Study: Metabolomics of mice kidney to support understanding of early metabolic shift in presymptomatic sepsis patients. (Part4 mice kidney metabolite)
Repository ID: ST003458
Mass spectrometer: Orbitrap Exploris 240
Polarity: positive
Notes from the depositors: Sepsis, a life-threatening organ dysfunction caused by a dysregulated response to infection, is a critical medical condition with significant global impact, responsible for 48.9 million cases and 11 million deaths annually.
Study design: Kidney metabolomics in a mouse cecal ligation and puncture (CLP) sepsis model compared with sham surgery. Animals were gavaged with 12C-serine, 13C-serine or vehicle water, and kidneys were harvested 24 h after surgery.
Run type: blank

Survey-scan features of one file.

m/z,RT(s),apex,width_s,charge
223.169,453,1.7e5,12,-
193.122,453,1.2e5,10,-
141.000,454,2.6e5,4,-
173.078,454,1.5e5,16,-
151.112,455,4.6e5,4,-
315.134,455,4.4e5,3,-
239.059,455,2.4e5,17,-
169.086,455,1.6e5,82,-
329.159,455,4.6e5,3,-
179.143,455,2.9e5,9,-
259.202,455,2.0e5,3,-
215.164,455,2.0e5,15,-
772.469,456,3.8e5,3,-
161.132,456,1.6e5,9,-
395.252,457,4.0e5,3,-
237.148,457,1.5e5,8,-
238.178,457,4.4e5,3,-
213.149,457,3.1e5,33,-
217.143,457,2.8e5,7,-
198.185,457,2.0e5,3,-
308.900,458,1.2e5,7,-
207.138,458,1.2e5,5,-
165.091,458,1.2e5,7,-
193.120,459,2.0e5,6,-
283.175,459,1.1e5,8,-
229.143,459,2.1e5,18,-
306.277,459,1.4e5,7,-
99.044,459,1.2e5,5,-
460.780,459,1.2e5,5,-
333.300,459,1.1e5,6,-
449.386,460,4.1e5,3,-
187.133,460,3.8e5,3,-
209.115,460,3.7e5,3,-
137.096,460,3.2e5,5,-
173.117,460,2.7e5,5,-
311.183,460,2.3e5,6,-
271.190,460,2.1e5,14,-
232.191,460,1.7e5,3,-
133.086,460,1.6e5,69,-
154.123,460,1.2e5,3,-
279.204,461,4.6e5,3,-
201.149,461,3.3e5,7,-
353.090,461,3.2e5,3,-
256.191,461,2.5e5,4,-
384.296,461,1.7e5,4,-
308.936,461,1.3e5,6,-
261.110,461,3.3e5,3,-
536.406,461,3.2e5,5,-
239.127,461,2.6e5,5,-
153.127,461,1.8e5,4,-
231.159,461,1.5e5,3,-
185.154,461,1.4e5,12,-
115.036,461,1.1e5,5,-
436.254,462,2.5e5,3,-
117.091,462,2.1e5,16,-
392.228,462,1.5e5,3,-
223.131,462,1.2e5,7,-
223.064,462,1.1e5,7,-
281.173,463,2.3e5,10,-
480.280,463,1.4e5,3,-
159.117,463,1.1e5,4,-
267.195,463,4.7e5,5,-
200.164,463,4.2e5,4,-
198.185,463,4.1e5,3,-
200.201,463,1.2e5,7,-
313.078,464,4.5e5,5,-
192.138,464,4.5e5,3,-
281.051,464,3.5e5,3,-
365.303,464,1.8e5,8,-
500.179,465,3.1e5,3,-
236.907,465,3.1e5,96,-
191.143,465,1.7e5,12,-
116.107,465,1.6e5,70,-
174.128,465,1.6e5,72,-
488.660,465,1.6e5,22,-
85.065,465,1.4e5,67,-
246.222,465,3.8e5,4,-
97.101,465,3.1e5,4,-
135.117,465,3.0e5,5,-
133.101,465,2.6e5,4,-
119.086,465,2.6e5,5,-
115.075,465,2.1e5,8,-
139.112,465,2.1e5,19,-
111.080,465,2.0e5,5,-
123.092,465,1.8e5,72,-
97.065,465,1.8e5,28,-
210.185,466,3.7e5,3,-
151.148,466,3.1e5,4,-
129.091,466,2.7e5,3,-
121.101,466,2.5e5,6,-
149.132,466,1.8e5,6,-
141.091,466,1.8e5,21,-
147.117,466,1.7e5,3,-
249.147,466,1.7e5,12,-
304.260,466,1.7e5,3,-
658.288,466,4.3e5,3,-
279.093,467,3.0e5,3,-
123.080,467,2.4e5,43,-
221.154,467,2.3e5,10,-
333.049,467,1.9e5,3,-
195.138,468,3.8e5,18,-
241.178,468,3.0e5,6,-
217.143,468,2.7e5,4,-
255.195,468,2.2e5,5,-
450.825,468,1.7e5,71,-
169.159,468,1.6e5,4,-
251.164,468,1.4e5,37,-
269.175,468,2.5e5,5,-
191.164,469,4.5e5,4,-
365.303,469,1.8e5,11,-
203.081,469,1.2e5,7,-
167.143,469,1.2e5,11,-
187.133,469,1.2e5,6,-
228.232,469,1.1e5,5,-
241.038,470,4.6e5,3,-
307.063,470,3.7e5,3,-
183.138,470,3.3e5,7,-
227.022,470,2.7e5,3,-
230.175,470,1.5e5,3,-
88.112,470,1.1e5,32,-
241.141,470,4.2e5,3,-
201.149,470,3.3e5,3,-
326.196,470,2.8e5,3,-
212.165,470,1.8e5,12,-
136.022,470,1.5e5,59,-
301.141,470,1.5e5,60,-
137.132,471,3.1e5,3,-
100.076,471,2.6e5,15,-
185.154,471,2.3e5,7,-
117.055,471,1.6e5,3,-
205.159,471,1.2e5,4,-
102.091,472,3.2e5,5,-
211.144,472,1.9e5,5,-
99.044,472,1.8e5,6,-
219.138,472,1.7e5,5,-
90.091,472,1.2e5,59,-
268.238,472,2.3e5,4,-
84.081,472,1.2e5,57,-
225.132,472,9.8e4,9,-
358.050,473,1.5e5,3,-
325.199,473,1.5e5,12,-
565.354,473,1.1e5,7,-
265.179,473,8.4e4,10,-
244.206,474,4.1e5,3,-
226.123,474,2.3e5,3,-
207.174,474,1.8e5,18,-
263.889,474,1.3e5,57,-
131.961,474,1.1e5,5,-
72.044,474,8.6e4,11,-
415.211,474,2.0e5,3,-
253.142,474,1.9e5,32,-
300.202,474,1.1e5,12,-
308.186,475,3.5e5,2,-
223.117,475,1.7e5,48,-
98.096,475,1.1e5,54,-
176.972,475,9.0e4,9,-
304.894,476,4.7e5,87,-
210.185,476,2.9e5,4,-
267.925,476,1.1e5,9,-
267.268,476,1.0e5,8,-
242.212,476,4.4e5,4,-
247.130,476,2.1e5,3,-
264.194,476,2.0e5,3,-
296.220,476,1.7e5,3,-
286.201,476,1.5e5,3,-
181.159,476,1.4e5,12,-
163.148,476,1.1e5,11,-
520.333,476,7.9e4,4,-
283.190,477,1.6e5,5,-
249.147,477,9.1e4,5,-
179.143,478,1.7e5,16,-
399.235,478,1.1e5,59,-
203.107,478,8.9e4,3,-
255.136,478,3.7e5,3,-
396.275,478,3.6e5,3,-
311.185,478,2.0e5,4,-
163.075,478,1.8e5,4,-
216.196,478,1.6e5,3,-
221.117,478,1.4e5,6,-
183.174,478,1.4e5,34,-
440.869,478,1.2e5,35,-
146.081,478,9.3e4,9,-
277.178,479,3.7e5,4,-
427.317,479,3.6e5,4,-
187.148,479,2.8e5,3,-
205.159,479,2.7e5,5,-
245.151,479,1.3e5,5,-
161.132,479,9.7e4,5,-
213.185,480,2.2e5,14,-
382.296,480,1.7e5,4,-
91.054,480,1.3e5,57,-
255.195,480,1.2e5,13,-
386.135,480,1.2e5,7,-
280.105,480,1.1e5,9,-
366.865,480,9.1e4,10,-
322.952,480,7.4e4,7,-
277.201,480,2.3e5,3,-
145.967,480,1.5e5,59,-
321.315,480,1.0e5,14,-
125.096,480,9.4e4,7,-
